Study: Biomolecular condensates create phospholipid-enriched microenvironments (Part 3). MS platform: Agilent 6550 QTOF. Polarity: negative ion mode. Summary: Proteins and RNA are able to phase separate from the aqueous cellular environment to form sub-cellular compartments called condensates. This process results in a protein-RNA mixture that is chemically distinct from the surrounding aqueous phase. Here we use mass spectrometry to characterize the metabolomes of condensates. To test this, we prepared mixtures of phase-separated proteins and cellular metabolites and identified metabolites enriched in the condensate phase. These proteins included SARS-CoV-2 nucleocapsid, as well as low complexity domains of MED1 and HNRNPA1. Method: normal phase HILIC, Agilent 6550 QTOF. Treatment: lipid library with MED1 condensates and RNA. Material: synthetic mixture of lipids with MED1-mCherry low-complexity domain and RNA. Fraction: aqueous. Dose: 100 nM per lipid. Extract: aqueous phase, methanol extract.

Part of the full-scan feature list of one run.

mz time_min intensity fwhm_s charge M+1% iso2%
545.016 8.47 1.2e4 21 - - -
371.010 8.47 1.2e4 10 - - -
567.014 8.47 1.2e4 22 - - -
517.015 8.47 1.2e4 23 - - -
360.019 8.47 1.2e4 10 - - -
551.018 8.47 1.2e4 22 - - -
547.018 8.47 1.2e4 22 - - -
563.021 8.47 1.1e4 21 - - -
287.005 8.47 1.1e4 30 - - -
595.022 8.47 1.1e4 18 - - -
619.019 8.47 1.1e4 10 - - -
497.018 8.47 1.1e4 7 - - -
587.016 8.47 1.1e4 22 - - -
669.026 8.47 1.1e4 11 - - -
621.023 8.47 1.1e4 11 - - -
611.022 8.47 1.0e4 20 - - -
255.003 8.47 9.9e3 10 - - -
432.018 8.47 9.9e3 18 - - -
639.021 8.47 9.7e3 7 - - -
559.016 8.47 9.6e3 21 - - -
332.017 8.47 9.5e3 17 - - -
561.013 8.47 9.4e3 8 - - -
577.021 8.47 9.3e3 18 - - -
378.017 8.47 9.1e3 6 - - -
631.024 8.47 9.0e3 4 - - -
570.024 8.47 8.9e3 6 - - -
512.020 8.47 8.6e3 10 - - -
242.987 8.49 3.2e4 141 - - -
647.045 8.49 2.6e4 11 1 49 41
509.003 8.49 1.9e4 13 - - -
525.010 8.49 1.7e4 16 - - -
275.012 8.49 1.7e4 8 - - -
441.007 8.49 1.7e4 63 - - -
507.014 8.49 1.6e4 19 - - -
423.009 8.49 1.6e4 31 - - -
294.990 8.49 1.6e4 12 - - -
295.892 8.49 1.6e4 22 - - -
302.015 8.49 1.6e4 30 - - -
304.028 8.49 1.5e4 21 - - -
491.007 8.49 1.5e4 22 - - -
375.013 8.49 1.5e4 29 - - -
180.991 8.49 1.5e4 66 - - -
523.011 8.49 1.5e4 26 - - -
543.008 8.49 1.5e4 10 - - -
539.015 8.49 1.4e4 14 - - -
505.011 8.49 1.4e4 21 - - -
437.013 8.49 1.4e4 28 - - -
401.011 8.49 1.3e4 23 - - -
569.018 8.49 1.3e4 24 - - -
471.008 8.49 1.3e4 18 - - -
499.015 8.49 1.3e4 25 - - -
589.019 8.49 1.3e4 18 - - -
413.018 8.49 1.2e4 10 - - -
419.014 8.49 1.1e4 22 - - -
535.013 8.49 1.1e4 20 - - -
307.009 8.49 1.1e4 14 - - -
397.007 8.49 1.1e4 21 - - -
541.008 8.49 1.1e4 24 - - -
501.017 8.49 1.1e4 25 - - -
579.018 8.49 1.1e4 8 - - -
299.010 8.49 1.1e4 24 - - -
581.020 8.49 1.1e4 23 - - -
283.010 8.49 1.1e4 19 - - -
585.016 8.49 1.0e4 9 - - -
613.022 8.49 1.0e4 16 - - -
573.014 8.49 1.0e4 20 - - -
625.022 8.49 1.0e4 17 - - -
593.015 8.49 9.9e3 10 - - -
416.020 8.49 9.9e3 25 - - -
603.019 8.49 9.8e3 9 - - -
257.999 8.49 9.6e3 9 - - -
187.998 8.49 9.5e3 25 - - -
671.027 8.49 9.5e3 10 - - -
591.015 8.49 9.2e3 15 - - -
466.019 8.49 9.1e3 15 - - -
424.017 8.49 8.7e3 9 - - -
430.019 8.49 8.7e3 15 - - -
234.992 8.50 3.2e4 107 - - -
443.000 8.50 2.3e4 17 - - -
475.009 8.50 2.1e4 11 1 45 62
459.001 8.50 1.6e4 21 - - -
457.012 8.50 1.5e4 21 - - -
511.007 8.50 1.5e4 20 - - -
417.012 8.50 1.5e4 19 - - -
487.014 8.50 1.4e4 22 - - -
385.006 8.50 1.4e4 33 - - -
503.010 8.50 1.4e4 14 - - -
519.016 8.50 1.4e4 22 - - -
453.007 8.50 1.3e4 21 - - -
362.014 8.50 1.3e4 14 - - -
489.011 8.50 1.3e4 14 - - -
599.014 8.50 1.2e4 20 - - -
278.001 8.50 1.2e4 8 - - -
483.014 8.50 1.1e4 14 - - -
463.012 8.50 1.1e4 20 - - -
607.018 8.50 1.1e4 10 - - -
481.017 8.50 1.1e4 16 - - -
260.004 8.50 1.1e4 9 - - -
583.021 8.50 9.8e3 15 - - -
637.021 8.50 9.8e3 12 - - -
615.026 8.50 8.9e3 9 - - -
251.867 8.52 3.9e4 15 - - -
276.997 8.52 2.1e4 74 - - -
493.004 8.52 1.9e4 11 - - -
259.005 8.52 1.7e4 69 - - -
425.011 8.52 1.6e4 22 - - -
435.007 8.52 1.6e4 29 - - -
218.990 8.52 1.3e4 33 - - -
479.001 8.52 1.3e4 7 - - -
407.013 8.52 1.1e4 24 - - -
241.006 8.52 1.1e4 12 - - -
549.017 8.52 1.1e4 25 - - -
366.014 8.52 9.9e3 19 - - -
431.014 8.54 1.5e4 24 - - -
665.025 8.54 9.5e3 13 - - -
161.045 8.54 9.0e3 6 - - -
195.928 8.55 2.7e4 14 - - -
256.893 8.55 1.3e4 5 - - -
492.878 8.55 9.6e3 9 - - -
462.012 8.55 9.3e3 7 - - -
336.859 8.57 3.5e4 19 - - -
314.863 8.57 3.1e4 17 - - -
409.002 8.57 1.8e4 64 - - -
218.907 8.57 9.0e3 6 - - -
274.897 8.59 2.6e4 27 - - -
407.141 8.59 1.6e4 20 - - -
376.997 8.59 1.6e4 31 - - -
393.009 8.59 1.6e4 24 - - -
275.007 8.59 1.0e4 14 - - -
413.010 8.59 9.8e3 7 - - -
186.041 8.59 9.8e3 9 - - -
225.147 8.59 9.6e3 18 - - -
562.919 8.59 9.5e3 10 - - -
446.016 8.59 7.5e3 8 - - -
259.840 8.60 2.7e4 16 - - -
182.011 8.60 1.4e4 18 - - -
298.019 8.60 1.2e4 16 - - -
363.007 8.60 1.0e4 7 - - -
201.113 8.60 9.8e3 18 - - -
128.997 8.60 7.8e3 13 - - -
156.927 8.62 2.6e4 27 - - -
326.994 8.62 1.8e4 30 - - -
228.205 8.62 1.5e4 66 - - -
456.807 8.62 1.4e4 17 - - -
178.963 8.62 1.3e4 19 - - -
274.019 8.62 1.2e4 16 - - -
448.020 8.62 8.0e3 9 - - -
182.989 8.64 2.2e4 51 - - -
270.989 8.64 1.7e4 6 - - -
250.146 8.64 1.4e4 65 - - -
273.007 8.64 1.1e4 6 - - -
194.090 8.64 9.5e3 16 - - -
238.885 8.64 9.2e3 7 - - -
281.002 8.64 8.8e3 12 - - -
226.003 8.65 1.4e4 19 - - -
230.987 8.65 1.4e4 14 - - -
205.160 8.65 1.3e4 30 - - -
237.000 8.65 1.0e4 18 - - -
325.009 8.65 9.6e3 15 - - -
123.044 8.65 9.4e3 10 - - -
312.856 8.65 9.4e3 16 - - -
476.020 8.65 7.7e3 7 - - -
157.124 8.67 3.6e4 134 - - -
197.021 8.67 1.6e4 14 - - -
278.184 8.67 1.4e4 36 - - -
238.983 8.67 1.4e4 9 - - -
213.149 8.67 1.3e4 29 - - -
193.036 8.67 1.0e4 4 - - -
267.233 8.67 9.4e3 18 - - -
489.019 8.67 9.2e3 11 - - -
290.014 8.67 9.1e3 12 - - -
92.996 8.67 9.1e3 19 - - -
281.069 8.67 8.3e3 8 - - -
398.017 8.67 7.1e3 7 - - -
199.170 8.69 3.8e4 137 - - -
244.988 8.69 2.7e4 92 - - -
179.883 8.69 2.4e4 19 - - -
115.076 8.69 1.3e4 63 - - -
231.013 8.69 1.3e4 8 - - -
218.944 8.69 1.2e4 18 - - -
273.009 8.69 1.2e4 9 - - -
79.957 8.69 1.0e4 16 - - -
129.019 8.69 9.9e3 13 - - -
178.934 8.69 9.3e3 12 - - -
152.990 8.69 8.5e3 6 - - -
294.944 8.70 2.8e4 79 - - -
143.108 8.70 2.6e4 82 - - -
980.017 8.70 1.6e4 63 - - -
271.925 8.70 1.5e4 16 - - -
185.117 8.70 1.0e4 18 - - -
257.139 8.70 9.5e3 14 - - -
197.154 8.70 9.5e3 11 - - -
335.860 8.70 9.0e3 7 - - -
575.018 8.70 7.9e3 5 - - -
410.016 8.70 7.8e3 11 - - -
257.007 8.70 7.8e3 6 - - -
388.022 8.70 7.5e3 8 - - -
211.134 8.72 2.9e4 121 - - -
265.146 8.72 2.2e4 75 - - -
129.092 8.72 1.8e4 72 - - -
418.076 8.72 1.7e4 68 - - -
335.837 8.72 1.3e4 11 - - -
356.888 8.72 1.3e4 20 - - -
393.267 8.72 1.2e4 19 - - -
509.010 8.72 1.1e4 8 - - -
103.004 8.72 1.0e4 16 - - -
413.017 8.72 9.5e3 10 - - -
113.989 8.72 8.8e3 6 - - -
445.010 8.72 8.5e3 7 - - -
495.018 8.72 8.5e3 13 - - -
414.018 8.72 7.8e3 7 - - -
353.342 8.72 7.4e3 12 - - -
213.012 8.72 7.4e3 4 - - -
334.863 8.74 3.7e4 29 - - -
207.139 8.74 3.5e4 115 - - -
374.897 8.74 2.7e4 54 - - -
272.923 8.74 2.6e4 48 - - -
257.860 8.74 2.1e4 17 - - -
296.922 8.74 1.8e4 21 - - -
294.983 8.74 1.5e4 47 - - -
295.157 8.74 1.4e4 21 - - -
163.024 8.74 1.2e4 8 - - -
157.088 8.74 1.1e4 30 - - -
395.244 8.74 9.9e3 19 - - -
447.012 8.74 8.4e3 11 - - -
458.014 8.74 8.4e3 10 - - -
241.005 8.74 8.0e3 7 - - -
503.013 8.74 8.0e3 7 - - -
284.941 8.75 1.6e4 22 - - -
406.159 8.75 1.1e4 16 - - -
352.869 8.75 1.1e4 12 - - -
452.875 8.75 1.0e4 9 - - -
127.002 8.75 9.9e3 25 - - -
241.072 8.75 9.6e3 7 - - -
269.213 8.75 9.1e3 17 - - -
258.921 8.75 9.0e3 7 - - -
267.125 8.75 8.8e3 13 - - -
327.033 8.75 8.7e3 7 - - -
204.992 8.75 8.7e3 13 - - -
561.019 8.75 7.5e3 12 - - -
306.962 8.77 2.6e4 75 - - -
269.139 8.77 2.4e4 81 - - -
185.155 8.77 2.3e4 76 - - -
434.862 8.77 2.1e4 46 - - -
238.981 8.77 1.4e4 21 - - -
373.054 8.77 1.3e4 7 - - -
270.252 8.77 1.3e4 31 - - -
201.957 8.77 1.2e4 29 - - -
350.912 8.77 1.2e4 10 - - -
367.213 8.77 1.1e4 30 - - -
250.010 8.77 9.6e3 15 - - -
372.866 8.77 9.5e3 5 - - -
429.012 8.77 9.0e3 7 - - -
265.108 8.77 9.0e3 10 - - -
333.020 8.77 8.9e3 10 - - -
186.085 8.77 8.6e3 17 - - -
116.036 8.77 8.3e3 4 - - -
395.004 8.77 8.1e3 5 - - -
158.939 8.79 1.8e4 70 - - -
235.923 8.79 1.6e4 35 - - -
275.088 8.79 1.2e4 6 - - -
279.196 8.79 1.1e4 32 - - -
306.907 8.79 1.1e4 13 - - -
212.980 8.79 1.0e4 26 - - -
412.843 8.79 1.0e4 10 - - -
351.010 8.79 9.7e3 12 - - -
345.146 8.79 9.6e3 7 - - -
324.917 8.79 9.4e3 11 - - -
430.836 8.79 8.2e3 5 - - -
351.046 8.79 8.1e3 5 - - -
270.986 8.80 1.8e4 6 - - -
355.004 8.80 1.5e4 9 - - -
337.205 8.80 1.4e4 34 - - -
146.046 8.80 1.3e4 9 - - -
121.030 8.80 1.3e4 32 - - -
252.133 8.80 1.1e4 15 - - -
497.163 8.80 9.8e3 5 - - -
170.013 8.80 8.7e3 12 - - -
483.020 8.80 8.7e3 10 - - -
208.934 8.82 1.0e4 7 - - -
401.996 8.84 2.6e4 12 - - -
147.030 8.84 1.8e4 13 - - -
364.031 8.84 1.6e4 5 - - -
515.999 8.85 1.7e4 11 - - -
285.993 8.87 2.3e4 37 - - -
382.018 8.87 2.1e4 13 - - -
404.005 8.87 1.4e4 9 - - -
174.088 8.88 2.7e4 23 - - -
301.026 8.88 1.5e4 8 - - -
358.018 8.88 1.2e4 13 - - -
61.018 8.88 1.2e4 63 - - -
458.022 8.88 1.2e4 18 - - -
417.006 8.90 1.3e4 12 - - -
224.059 8.92 2.9e4 11 - - -
236.141 8.93 3.6e4 112 - - -
146.047 8.93 1.7e4 29 - - -
219.101 8.93 1.4e4 63 - - -
189.041 8.93 1.3e4 4 - - -
277.097 8.95 2.8e4 9 - - -
261.034 8.95 2.2e4 13 - - -
188.058 8.95 1.6e4 15 - - -
353.211 8.95 1.3e4 4 - - -
201.077 8.97 1.6e4 10 - - -
142.996 8.97 1.2e4 26 - - -
220.046 8.98 1.9e4 10 - - -
204.015 8.98 1.9e4 14 - - -
320.996 8.98 1.5e4 30 - - -
197.021 8.98 8.9e3 11 - - -
400.019 8.98 8.7e3 6 - - -
398.020 8.98 8.6e3 8 - - -
305.998 9.00 2.7e4 17 - - -
301.032 9.00 2.6e4 12 - - -
319.015 9.00 2.4e4 10 - - -
208.934 9.00 1.9e4 15 - - -
307.003 9.00 1.4e4 8 - - -
383.975 9.00 1.2e4 6 - - -
337.205 9.00 1.2e4 26 - - -
370.904 9.00 1.2e4 6 - - -
187.998 9.00 1.0e4 11 - - -
448.022 9.00 1.0e4 12 - - -
284.014 9.00 1.0e4 20 - - -
241.007 9.00 1.0e4 14 - - -
192.000 9.00 9.6e3 7 - - -
523.016 9.00 8.9e3 8 - - -
156.030 9.02 3.7e4 9 - - -
161.045 9.02 2.7e4 10 - - -
272.012 9.02 1.5e4 11 - - -
311.295 9.02 1.4e4 25 - - -
235.922 9.02 1.4e4 26 - - -
146.988 9.02 1.3e4 25 - - -
399.017 9.02 1.1e4 22 - - -
92.996 9.02 9.6e3 24 - - -
475.181 9.02 8.7e3 4 - - -
463.018 9.02 8.6e3 16 - - -
210.932 9.02 8.3e3 9 - - -
422.014 9.02 7.9e3 16 - - -
173.047 9.03 2.4e4 7 - - -
348.903 9.03 2.4e4 42 - - -
330.892 9.03 2.3e4 55 - - -
489.027 9.03 1.7e4 27 - - -
655.420 9.03 1.4e4 27 - - -
121.030 9.03 1.3e4 25 - - -
236.003 9.03 1.2e4 11 - - -
191.037 9.03 8.5e3 7 - - -
617.046 9.03 8.3e3 17 - - -
201.113 9.03 8.3e3 5 - - -
509.020 9.03 7.7e3 7 - - -
257.078 9.05 3.2e4 9 - - -
266.930 9.05 3.1e4 44 - - -
210.006 9.05 1.7e4 16 - - -
270.252 9.05 1.1e4 24 - - -
401.018 9.05 1.0e4 24 - - -
283.011 9.05 1.0e4 19 - - -
320.014 9.05 9.8e3 6 - - -
220.002 9.05 9.0e3 7 - - -
403.173 9.05 7.9e3 8 - - -
132.924 9.07 3.7e4 153 - - -
370.019 9.07 2.2e4 21 - - -
707.007 9.07 2.0e4 15 - - -
303.000 9.07 1.8e4 18 - - -
552.941 9.07 1.6e4 6 - - -
177.994 9.07 1.6e4 10 - - -
730.986 9.07 1.4e4 5 - - -
370.056 9.07 1.3e4 25 - - -
213.150 9.07 1.0e4 23 - - -
212.980 9.07 9.3e3 20 - - -
551.021 9.07 8.4e3 9 - - -
182.017 9.07 8.2e3 7 - - -
507.021 9.07 8.0e3 13 - - -
569.024 9.07 8.0e3 7 - - -
548.944 9.08 3.1e4 10 - - -
292.020 9.08 2.8e4 13 - - -
376.983 9.08 2.7e4 10 - - -
227.040 9.08 2.6e4 83 - - -
550.941 9.08 2.2e4 9 - - -
242.148 9.08 2.1e4 73 - - -
435.082 9.08 2.0e4 49 - - -
709.003 9.08 1.9e4 9 1 44 106
616.059 9.08 1.8e4 53 - - -
270.989 9.08 1.7e4 29 - - -
296.922 9.08 1.6e4 21 - - -
278.184 9.08 1.4e4 27 - - -
732.985 9.08 1.2e4 4 - - -
345.146 9.08 1.2e4 12 - - -
325.311 9.08 1.2e4 27 - - -
713.009 9.08 1.1e4 6 - - -
34.968 9.08 1.1e4 14 - - -
201.957 9.08 1.1e4 22 - - -
225.146 9.08 1.1e4 24 - - -
447.022 9.08 9.9e3 13 - - -
395.244 9.08 9.9e3 24 - - -
513.022 9.08 8.7e3 18 - - -
139.999 9.08 8.2e3 6 - - -
395.008 9.08 7.9e3 13 - - -
497.023 9.08 7.6e3 12 - - -
176.996 9.10 3.1e4 12 - - -
323.071 9.10 1.6e4 15 - - -
241.073 9.10 1.4e4 25 - - -
227.129 9.10 1.4e4 63 - - -
417.016 9.10 1.3e4 9 - - -
